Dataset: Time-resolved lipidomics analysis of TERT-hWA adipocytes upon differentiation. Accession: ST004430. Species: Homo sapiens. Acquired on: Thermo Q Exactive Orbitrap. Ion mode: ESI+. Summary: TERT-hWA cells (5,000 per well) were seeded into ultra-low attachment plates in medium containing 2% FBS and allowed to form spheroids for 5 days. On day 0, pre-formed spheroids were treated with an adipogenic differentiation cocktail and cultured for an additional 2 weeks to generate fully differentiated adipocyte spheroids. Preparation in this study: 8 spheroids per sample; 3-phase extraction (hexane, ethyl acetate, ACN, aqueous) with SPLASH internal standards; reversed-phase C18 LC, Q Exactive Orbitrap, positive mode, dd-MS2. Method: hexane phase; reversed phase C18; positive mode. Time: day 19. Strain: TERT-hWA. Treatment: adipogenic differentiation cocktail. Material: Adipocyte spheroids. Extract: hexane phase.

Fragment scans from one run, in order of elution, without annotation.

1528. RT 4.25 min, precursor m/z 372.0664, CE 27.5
356.071   36 / 346.068   24 / 327.079   38 / 286.010   42 / 285.010   27 / 251.293   16 / 239.275   15 / 181.166   17 / 174.993   27 / 133.105   25 / 109.062   15 / 107.967   21 / 98.985   43 / 97.007   53 / 92.061   19 / 92.058   32 / 91.058   100 / 90.977   17 / 73.048   22

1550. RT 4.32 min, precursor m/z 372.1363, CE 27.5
356.070   32 / 327.078   51 / 286.010   25 / 285.010   19 / 251.000   19 / 234.298   16 / 174.992   28 / 172.924   18 / 168.993   14 / 117.008   13 / 107.967   23 / 98.985   57 / 97.009   36 / 97.006   38 / 91.058   100 / 90.977   61 / 82.946   28 / 80.949   19 / 73.048   28 / 60.082   18 / 59.974   14

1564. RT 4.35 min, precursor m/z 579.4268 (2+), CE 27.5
481.531   10 / 333.097   10 / 290.867   12 / 199.126   10 / 184.849   10 / 179.162   9 / 177.112   37 / 171.267   8 / 161.066   9 / 149.117   19 / 133.086   100 / 111.507   8 / 105.071   9 / 100.803   10 / 100.553   8 / 97.008   29 / 94.280   8 / 89.060   95 / 87.045   15 / 85.102   22

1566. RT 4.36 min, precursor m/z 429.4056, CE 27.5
406.739   14 / 376.311   14 / 371.163   18 / 338.342   100 / 319.908   14 / 303.306   14 / 164.920   14 / 99.028   14 / 97.007   47 / 88.904   12 / 86.020   14 / 83.036   12 / 80.949   17 / 76.040   10

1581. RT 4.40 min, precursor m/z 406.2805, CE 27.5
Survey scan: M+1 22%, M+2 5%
385.942   12 / 360.324   100 / 295.824   13 / 231.911   10 / 222.880   42 / 212.943   11 / 186.997   12 / 186.799   12 / 185.081   42 / 164.921   44 / 111.933   11 / 97.008   33 / 82.946   17 / 80.949   20 / 71.086   14 / 57.071   14 / 54.055   9

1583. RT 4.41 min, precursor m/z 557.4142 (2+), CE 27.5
945.845   6 / 757.605   9 / 358.068   9 / 316.292   6 / 275.522   7 / 226.952   31 / 221.139   7 / 216.923   32 / 198.478   7 / 189.998   7 / 177.113   25 / 158.964   7 / 149.118   21 / 134.089   8 / 133.086   100 / 99.117   7 / 97.007   19 / 90.977   18 / 89.060   82 / 87.045   14 / 85.102   8 / 80.949   10

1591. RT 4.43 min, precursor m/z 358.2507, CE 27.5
331.203   11 / 295.941   10 / 275.142   18 / 271.147   13 / 232.908   17 / 222.880   50 / 215.084   61 / 209.082   12 / 191.071   14 / 164.921   76 / 159.021   16 / 149.024   48 / 139.892   9 / 97.008   51 / 95.015   8 / 91.055   100 / 90.977   9 / 72.951   10

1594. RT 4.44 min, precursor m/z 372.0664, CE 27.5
327.078   27 / 188.162   20 / 174.992   58 / 98.985   88 / 97.010   36 / 97.006   100 / 91.058   65 / 90.977   29 / 86.078   21 / 82.946   36 / 77.997   20 / 60.082   30

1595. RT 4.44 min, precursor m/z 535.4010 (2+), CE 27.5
750.673   8 / 736.225   7 / 393.459   7 / 271.839   8 / 249.052   8 / 247.668   8 / 177.113   38 / 155.100   7 / 154.905   8 / 149.118   17 / 133.086   84 / 108.486   8 / 106.114   7 / 105.070   7 / 97.102   7 / 97.008   33 / 89.957   7 / 89.060   100 / 87.045   15 / 86.791   6 / 85.102   23 / 80.949   12

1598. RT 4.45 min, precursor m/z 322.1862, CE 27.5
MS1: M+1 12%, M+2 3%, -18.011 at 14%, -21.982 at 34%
300.338   9 / 187.097   19 / 128.954   11 / 97.006   24 / 90.977   13 / 80.949   15 / 75.927   10 / 66.049   100 / 58.065   9 / 54.906   9

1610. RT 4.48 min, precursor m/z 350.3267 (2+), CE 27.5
522.342   4 / 428.101   5 / 338.581   4 / 309.050   4 / 224.877   4 / 222.880   8 / 164.921   24 / 151.097   100 / 149.117   5 / 133.672   4 / 133.086   16 / 128.954   6 / 107.071   10 / 104.981   4 / 97.008   16 / 90.977   5 / 89.060   44 / 80.949   6 / 76.563   4 / 71.086   8 / 65.748   61 / 57.071   9

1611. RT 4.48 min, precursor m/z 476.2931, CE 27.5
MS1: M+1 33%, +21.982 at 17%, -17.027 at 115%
463.263   5 / 459.265   20 / 403.204   100 / 347.141   14 / 287.837   4 / 232.908   4 / 222.879   7 / 164.921   5 / 128.954   3 / 97.009   6 / 97.006   8 / 80.949   5 / 66.009   14 / 66.007   28

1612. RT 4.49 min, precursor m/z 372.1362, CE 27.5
339.799   15 / 327.079   38 / 208.218   15 / 203.973   14 / 174.993   28 / 156.003   13 / 138.841   15 / 137.890   15 / 133.105   15 / 107.967   16 / 98.985   74 / 97.007   57 / 91.058   43 / 90.977   39 / 82.946   15 / 65.902   100 / 65.900   78

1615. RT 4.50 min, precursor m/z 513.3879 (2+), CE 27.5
590.928   6 / 538.717   6 / 328.204   7 / 327.201   9 / 322.693   6 / 296.478   7 / 266.611   6 / 221.138   7 / 177.113   31 / 164.921   8 / 155.100   9 / 149.118   15 / 134.090   9 / 133.086   100 / 105.071   10 / 102.068   6 / 97.007   20 / 89.060   89 / 87.045   10 / 85.102   10 / 73.066   7 / 71.086   18

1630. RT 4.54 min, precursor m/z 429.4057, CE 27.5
338.342   100 / 321.316   44 / 317.135   25 / 278.100   22 / 120.037   23 / 107.968   26 / 97.008   64 / 90.977   40 / 82.946   22 / 80.948   26

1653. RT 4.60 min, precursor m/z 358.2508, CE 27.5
338.105   13 / 310.313   9 / 310.294   12 / 275.141   17 / 252.793   10 / 245.901   9 / 236.200   11 / 232.909   13 / 222.879   53 / 215.084   77 / 209.081   24 / 193.775   10 / 164.921   86 / 159.021   17 / 149.024   54 / 97.008   47 / 91.980   12 / 91.055   100 / 90.978   13 / 75.916   10

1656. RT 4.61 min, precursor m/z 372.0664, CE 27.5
327.079   57 / 273.286   31 / 251.000   38 / 174.992   49 / 139.973   30 / 120.003   28 / 107.967   47 / 98.985   100 / 97.008   71 / 97.006   64 / 91.058   41 / 90.977   61 / 82.945   70 / 58.963   25

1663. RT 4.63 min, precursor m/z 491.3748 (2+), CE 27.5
867.077   11 / 643.873   11 / 445.198   11 / 355.838   11 / 290.386   11 / 226.952   18 / 225.285   11 / 221.139   12 / 218.920   17 / 201.543   11 / 177.112   37 / 149.118   14 / 133.086   100 / 105.070   17 / 97.009   21 / 90.977   17 / 89.060   90 / 87.045   11 / 85.102   22 / 82.946   17 / 82.374   11 / 71.086   18

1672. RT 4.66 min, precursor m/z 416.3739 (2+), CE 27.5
758.183   21 / 641.720   19 / 437.992   20 / 290.867   18 / 280.839   38 / 240.486   18 / 232.908   22 / 222.880   100 / 192.592   20 / 178.272   17 / 164.921   75 / 116.799   18 / 97.008   46 / 97.005   18 / 96.983   19 / 96.922   20 / 90.977   18 / 82.946   18 / 80.949   20 / 66.413   24 / 66.412   60 / 66.410   82

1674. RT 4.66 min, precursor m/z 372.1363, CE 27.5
327.078   24 / 251.244   13 / 251.001   12 / 182.870   10 / 174.993   20 / 147.065   14 / 133.845   13 / 129.055   21 / 108.047   11 / 107.967   13 / 98.985   33 / 97.007   49 / 91.058   17 / 90.977   24 / 86.006   10 / 82.946   16 / 65.900   100 / 65.898   49 / 55.019   11 / 53.074   10 / 52.059   9

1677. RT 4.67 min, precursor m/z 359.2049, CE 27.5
302.870   7 / 235.839   6 / 232.908   12 / 222.880   46 / 193.013   6 / 164.921   100 / 153.867   5 / 133.034   5 / 119.042   5 / 104.008   5 / 97.007   19 / 96.923   13 / 90.977   5

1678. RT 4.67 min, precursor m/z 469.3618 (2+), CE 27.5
757.575   9 / 284.179   10 / 283.176   15 / 243.648   8 / 206.422   10 / 177.112   36 / 149.118   14 / 145.206   9 / 134.090   14 / 133.086   98 / 128.954   9 / 124.081   10 / 105.071   18 / 97.007   35 / 90.977   10 / 89.060   100 / 87.045   17 / 85.102   9 / 83.086   8 / 80.949   25 / 65.864   92 / 65.862   20

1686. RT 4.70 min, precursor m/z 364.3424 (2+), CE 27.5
659.578   5 / 455.869   5 / 306.852   35 / 280.533   6 / 252.051   7 / 164.921   8 / 153.717   6 / 151.097   100 / 149.117   5 / 149.024   11 / 138.109   5 / 133.086   25 / 97.009   14 / 97.005   10 / 90.977   35 / 89.060   68 / 80.949   7 / 73.029   5 / 65.866   59 / 58.074   6 / 57.071   17 / 52.848   5

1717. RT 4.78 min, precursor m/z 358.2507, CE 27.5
275.141   29 / 222.879   29 / 215.084   62 / 209.081   12 / 175.015   11 / 164.921   100 / 159.021   14 / 149.024   45 / 97.008   32 / 91.055   89 / 90.977   15 / 65.900   50 / 65.898   86 / 61.015   8

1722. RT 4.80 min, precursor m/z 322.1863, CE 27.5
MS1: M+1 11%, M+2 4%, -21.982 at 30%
187.097   61 / 181.838   25 / 180.894   28 / 173.920   30 / 169.190   29 / 161.191   26 / 157.050   27 / 154.969   41 / 97.006   100 / 90.977   26 / 88.096   25 / 80.949   43

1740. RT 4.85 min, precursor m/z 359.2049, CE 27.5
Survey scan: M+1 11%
317.740   7 / 232.908   16 / 222.880   56 / 215.950   5 / 164.921   100 / 162.065   6 / 123.109   5 / 112.888   6 / 97.009   13 / 97.006   20 / 96.922   16 / 91.055   7 / 80.949   9 / 63.922   6

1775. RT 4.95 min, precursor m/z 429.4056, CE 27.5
338.343   100 / 321.316   31 / 242.028   21 / 164.921   33 / 145.975   21 / 127.880   16 / 107.967   19 / 97.008   77 / 90.977   40 / 88.019   16 / 80.949   35 / 52.912   19

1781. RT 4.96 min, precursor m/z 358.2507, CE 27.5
327.132   12 / 301.092   15 / 295.744   12 / 275.141   37 / 271.146   18 / 223.792   12 / 222.879   28 / 215.084   75 / 188.812   14 / 164.921   77 / 159.117   11 / 149.024   49 / 130.129   11 / 97.007   43 / 96.922   15 / 91.055   100 / 90.977   12 / 82.102   11 / 66.007   98 / 66.005   46

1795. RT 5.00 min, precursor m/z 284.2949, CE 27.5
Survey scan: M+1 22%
284.295   100 / 232.148   1 / 164.921   4 / 160.977   1 / 147.998   2 / 97.009   1 / 97.006   1 / 90.977   1 / 89.060   1 / 80.949   5

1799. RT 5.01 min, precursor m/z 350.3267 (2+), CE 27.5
675.245   6 / 537.579   5 / 506.549   5 / 315.496   5 / 224.877   7 / 222.880   12 / 171.139   6 / 164.921   25 / 163.780   5 / 151.097   100 / 133.086   10 / 111.568   5 / 107.071   9 / 97.009   9 / 97.006   12 / 90.977   6 / 89.060   50 / 74.312   5 / 71.086   9 / 65.726   47 / 65.725   21 / 57.071   11

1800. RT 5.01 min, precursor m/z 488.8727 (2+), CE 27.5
582.451   6 / 546.796   6 / 419.677   6 / 393.257   6 / 387.304   6 / 366.486   6 / 352.837   6 / 298.723   5 / 294.879   10 / 226.952   100 / 216.923   98 / 164.921   5 / 158.964   60 / 134.523   6 / 129.108   6 / 97.009   11 / 97.006   11 / 90.977   46 / 88.083   6 / 84.100   6 / 80.949   45 / 68.971   6

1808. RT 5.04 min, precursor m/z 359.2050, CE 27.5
316.115   6 / 232.908   16 / 222.879   54 / 221.142   5 / 216.087   6 / 202.221   5 / 192.955   5 / 191.161   4 / 164.921   100 / 161.145   5 / 115.888   4 / 97.008   14 / 97.005   8 / 96.922   13 / 87.061   4 / 80.949   5

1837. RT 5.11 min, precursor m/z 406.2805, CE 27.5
363.199   8 / 360.324   100 / 352.276   9 / 347.892   11 / 244.737   9 / 222.879   24 / 185.081   25 / 167.959   8 / 165.135   9 / 164.921   33 / 150.808   8 / 123.155   7 / 118.995   7 / 97.007   31 / 85.102   10 / 82.946   12 / 80.949   17 / 52.037   7

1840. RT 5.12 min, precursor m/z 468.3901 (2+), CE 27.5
283.176   56 / 275.422   9 / 264.929   14 / 226.952   10 / 216.923   47 / 206.895   15 / 177.113   39 / 164.921   15 / 158.964   13 / 149.117   12 / 133.086   100 / 128.954   24 / 97.008   14 / 90.977   29 / 89.060   96 / 80.949   58 / 71.086   12 / 66.421   10 / 66.419   13 / 66.418   13 / 66.412   14 / 66.410   45

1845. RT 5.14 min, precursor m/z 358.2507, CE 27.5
275.141   32 / 262.910   9 / 226.923   9 / 222.880   31 / 215.084   63 / 164.921   64 / 159.021   11 / 149.024   44 / 97.007   34 / 96.922   13 / 91.057   12 / 91.055   63 / 90.977   13 / 80.949   12 / 66.007   100

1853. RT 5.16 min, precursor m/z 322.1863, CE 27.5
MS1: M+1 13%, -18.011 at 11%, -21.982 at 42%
308.747   52 / 248.840   54 / 228.194   44 / 203.050   40 / 187.097   84 / 157.050   95 / 154.969   46 / 108.111   43 / 97.009   98 / 97.006   100 / 92.961   41 / 90.977   48 / 88.953   39 / 85.018   41 / 80.949   59 / 76.967   39 / 56.947   42 / 50.067   41

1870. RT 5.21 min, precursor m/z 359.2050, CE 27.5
232.909   20 / 232.777   5 / 222.880   57 / 164.921   100 / 154.031   5 / 107.967   6 / 97.009   9 / 97.006   16 / 96.922   16 / 92.058   10 / 91.055   8 / 65.884   73 / 58.908   5

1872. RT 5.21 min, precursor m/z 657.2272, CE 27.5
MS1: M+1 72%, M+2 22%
555.360   52 / 296.231   48 / 280.054   51 / 262.925   46 / 248.110   45 / 185.144   45 / 97.009   86 / 97.006   100 / 89.060   53

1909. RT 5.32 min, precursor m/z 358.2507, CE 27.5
334.216   11 / 296.360   11 / 275.141   20 / 222.880   18 / 215.084   76 / 164.921   85 / 162.144   12 / 159.021   16 / 149.024   60 / 97.874   10 / 97.008   54 / 97.005   20 / 96.005   11 / 91.055   100 / 80.948   16 / 57.071   15

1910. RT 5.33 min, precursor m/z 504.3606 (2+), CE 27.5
918.585   11 / 855.913   12 / 659.474   12 / 591.406   11 / 459.303   17 / 407.235   29 / 403.242   64 / 347.178   93 / 300.896   72 / 291.950   12 / 291.117   16 / 232.908   100 / 232.898   17 / 164.921   29 / 162.565   11 / 106.951   14 / 97.009   47 / 97.005   17 / 96.922   35 / 92.242   13 / 89.060   14 / 77.738   12

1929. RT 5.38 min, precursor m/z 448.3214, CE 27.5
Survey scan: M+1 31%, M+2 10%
448.322   100 / 443.694   1 / 430.311   3 / 402.210   2 / 304.185   2 / 279.086   2 / 262.831   2 / 254.181   1 / 243.943   2 / 226.952   4 / 175.954   2 / 158.964   9 / 151.919   2 / 142.827   1 / 128.954   4 / 107.967   7 / 97.009   3 / 97.006   2 / 90.977   10 / 80.949   3 / 56.976   1

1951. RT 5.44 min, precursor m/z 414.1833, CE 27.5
369.126   3 / 343.172   5 / 327.079   8 / 302.145   100 / 301.142   46 / 190.020   15 / 189.016   21 / 172.009   7 / 171.006   17 / 147.819   3 / 142.881   4 / 137.978   3 / 102.128   14 / 97.009   7 / 97.006   11 / 90.977   7 / 88.113   5 / 82.946   7 / 80.948   4 / 69.882   4 / 54.969   3

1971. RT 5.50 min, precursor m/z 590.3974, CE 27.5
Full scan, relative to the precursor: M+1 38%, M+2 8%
545.342   20 / 532.141   3 / 489.278   35 / 479.293   14 / 475.299   12 / 471.268   5 / 447.268   4 / 433.215   18 / 423.229   18 / 419.236   58 / 374.834   3 / 363.173   100 / 353.253   4 / 307.110   14 / 294.931   3 / 220.934   3 / 97.008   14 / 68.984   3 / 64.046   3 / 57.071   4

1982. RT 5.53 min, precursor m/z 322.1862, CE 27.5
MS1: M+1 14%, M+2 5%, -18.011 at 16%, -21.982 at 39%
314.220   29 / 299.062   56 / 262.829   29 / 252.986   29 / 233.907   34 / 225.834   28 / 197.162   34 / 187.097   100 / 157.050   67 / 155.034   27 / 149.024   33 / 107.127   29 / 101.060   47 / 97.007   69 / 80.949   33 / 68.947   28 / 52.967   28

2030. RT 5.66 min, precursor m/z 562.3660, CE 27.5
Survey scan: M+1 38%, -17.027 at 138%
549.321   9 / 489.279   11 / 433.215   11 / 423.232   11 / 419.236   32 / 378.406   10 / 363.172   74 / 358.855   15 / 308.150   10 / 300.896   17 / 290.867   17 / 274.045   10 / 232.909   22 / 203.140   9 / 194.842   9 / 183.977   9 / 164.921   13 / 135.972   9 / 102.128   13 / 97.007   37 / 65.940   16 / 65.938   100

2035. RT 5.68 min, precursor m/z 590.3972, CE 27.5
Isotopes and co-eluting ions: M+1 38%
545.341   20 / 535.357   7 / 489.277   27 / 479.293   15 / 475.298   13 / 473.509   4 / 433.215   13 / 423.229   17 / 419.235   40 / 401.027   4 / 399.760   3 / 367.167   4 / 363.172   100 / 325.873   3 / 307.110   12 / 97.009   4 / 97.006   5 / 68.078   3 / 65.898   37 / 65.896   6 / 64.021   4 / 58.897   4

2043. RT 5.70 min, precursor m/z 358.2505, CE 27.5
352.207   12 / 331.204   15 / 275.141   57 / 269.137   15 / 232.908   18 / 222.879   36 / 215.084   61 / 176.946   11 / 164.921   77 / 149.023   65 / 97.007   66 / 96.922   16 / 91.055   100 / 82.909   12 / 70.927   12 / 70.925   12

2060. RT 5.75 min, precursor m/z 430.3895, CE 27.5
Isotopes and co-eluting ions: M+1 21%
311.295   8 / 294.878   3 / 226.952   59 / 164.921   5 / 158.964   100 / 97.008   8 / 90.977   81 / 80.949   7 / 66.073   18 / 66.071   6 / 60.082   59

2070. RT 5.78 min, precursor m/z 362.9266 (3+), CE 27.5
294.879   6 / 251.047   15 / 226.952   25 / 164.921   5 / 158.964   100 / 149.024   4 / 97.006   4 / 90.977   83 / 80.949   3

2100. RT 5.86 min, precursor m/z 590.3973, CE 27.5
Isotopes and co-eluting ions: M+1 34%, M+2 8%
575.743   3 / 571.372   3 / 545.341   21 / 535.353   5 / 489.672   3 / 489.278   38 / 479.294   19 / 475.300   14 / 463.206   3 / 433.215   18 / 423.231   26 / 420.216   3 / 419.235   40 / 367.167   5 / 363.172   100 / 307.110   18 / 97.007   13 / 57.071   4

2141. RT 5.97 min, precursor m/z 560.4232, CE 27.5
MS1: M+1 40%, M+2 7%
458.663   3 / 456.276   3 / 419.138   3 / 413.488   3 / 220.935   3 / 163.112   4 / 128.954   4 / 102.128   100 / 97.009   4 / 97.006   6 / 90.977   4 / 75.051   3 / 60.082   5

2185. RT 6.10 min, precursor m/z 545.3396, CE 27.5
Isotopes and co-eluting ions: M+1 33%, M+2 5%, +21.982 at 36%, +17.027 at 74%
489.277   7 / 479.294   7 / 433.215   13 / 423.230   29 / 419.235   19 / 367.168   6 / 363.172   100 / 307.110   38 / 251.047   4 / 97.008   6 / 66.003   11 / 66.001   6 / 57.071   4

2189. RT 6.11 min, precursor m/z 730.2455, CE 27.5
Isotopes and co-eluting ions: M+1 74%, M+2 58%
414.834   39 / 352.230   38 / 331.938   40 / 315.281   32 / 292.746   36 / 279.315   34 / 241.238   32 / 216.923   38 / 206.895   41 / 198.770   34 / 164.207   35 / 126.019   35 / 103.057   40 / 97.007   100 / 87.039   35 / 80.079   33 / 66.018   32

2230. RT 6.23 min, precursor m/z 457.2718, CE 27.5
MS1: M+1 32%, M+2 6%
358.090   20 / 303.141   16 / 270.051   17 / 216.908   17 / 176.017   16 / 164.921   22 / 97.008   100 / 90.977   32 / 80.949   40 / 56.031   17 / 50.909   15

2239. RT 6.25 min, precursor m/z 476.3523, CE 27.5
476.353   48 / 463.298   10 / 459.304   5 / 407.235   23 / 403.240   29 / 347.178   100 / 291.115   19

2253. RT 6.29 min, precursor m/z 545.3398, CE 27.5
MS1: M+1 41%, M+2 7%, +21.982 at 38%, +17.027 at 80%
489.276   8 / 479.294   4 / 433.214   6 / 423.231   25 / 419.236   17 / 367.167   6 / 363.172   100 / 307.110   25 / 251.047   9 / 90.977   4 / 57.071   4

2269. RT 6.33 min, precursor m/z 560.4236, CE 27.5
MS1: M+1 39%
538.407   4 / 525.299   3 / 427.354   4 / 375.091   4 / 372.236   4 / 352.329   4 / 295.894   3 / 288.923   5 / 271.807   4 / 220.935   6 / 185.949   3 / 172.790   3 / 130.077   4 / 114.042   3 / 102.128   100 / 97.008   11 / 97.005   3 / 90.977   6 / 60.082   3

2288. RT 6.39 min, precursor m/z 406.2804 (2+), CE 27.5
677.567   19 / 646.810   17 / 464.389   18 / 360.324   58 / 315.072   16 / 286.854   18 / 280.838   21 / 279.240   17 / 273.367   18 / 222.880   50 / 185.081   65 / 164.921   52 / 97.009   32 / 97.006   36 / 93.928   16 / 66.420   37 / 66.419   41 / 66.417   31 / 66.415   18 / 66.413   21 / 66.411   100 / 66.409   20

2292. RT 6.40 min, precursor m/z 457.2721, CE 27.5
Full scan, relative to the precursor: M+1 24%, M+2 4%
457.277   100 / 397.675   19 / 396.063   19 / 382.917   18 / 294.223   17 / 126.001   17 / 97.007   63 / 80.949   35 / 57.940   15

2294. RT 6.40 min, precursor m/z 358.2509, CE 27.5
275.141   49 / 271.146   15 / 242.001   12 / 237.133   14 / 222.879   51 / 215.084   61 / 209.081   14 / 191.221   12 / 186.063   13 / 164.921   73 / 159.021   22 / 149.024   30 / 139.902   13 / 97.009   63 / 97.005   21 / 91.055   100

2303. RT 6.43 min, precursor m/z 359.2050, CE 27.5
359.203   8 / 232.909   12 / 222.879   63 / 181.855   5 / 174.091   5 / 164.921   100 / 145.820   5 / 131.172   5 / 123.966   5 / 117.849   5 / 107.967   6 / 99.864   5 / 97.009   12 / 97.006   11 / 96.922   15 / 96.908   5 / 95.888   5 / 90.977   5 / 80.948   6 / 73.029   6 / 65.974   17 / 65.972   47

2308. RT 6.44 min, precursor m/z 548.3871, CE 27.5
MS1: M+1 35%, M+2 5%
507.325   6 / 503.330   25 / 451.263   5 / 447.267   78 / 423.230   4 / 391.204   100 / 363.172   21 / 335.141   7 / 307.110   8 / 97.007   4

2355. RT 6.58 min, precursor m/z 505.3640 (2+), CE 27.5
453.223   10 / 449.273   50 / 449.230   17 / 448.270   20 / 404.243   24 / 393.210   100 / 393.166   100 / 392.207   54 / 391.204   10 / 365.178   22 / 364.176   17 / 348.181   28 / 347.177   17 / 337.102   21 / 308.113   8 / 300.896   10 / 232.908   15 / 226.952   9 / 216.923   20 / 158.964   9 / 97.008   11 / 90.977   9
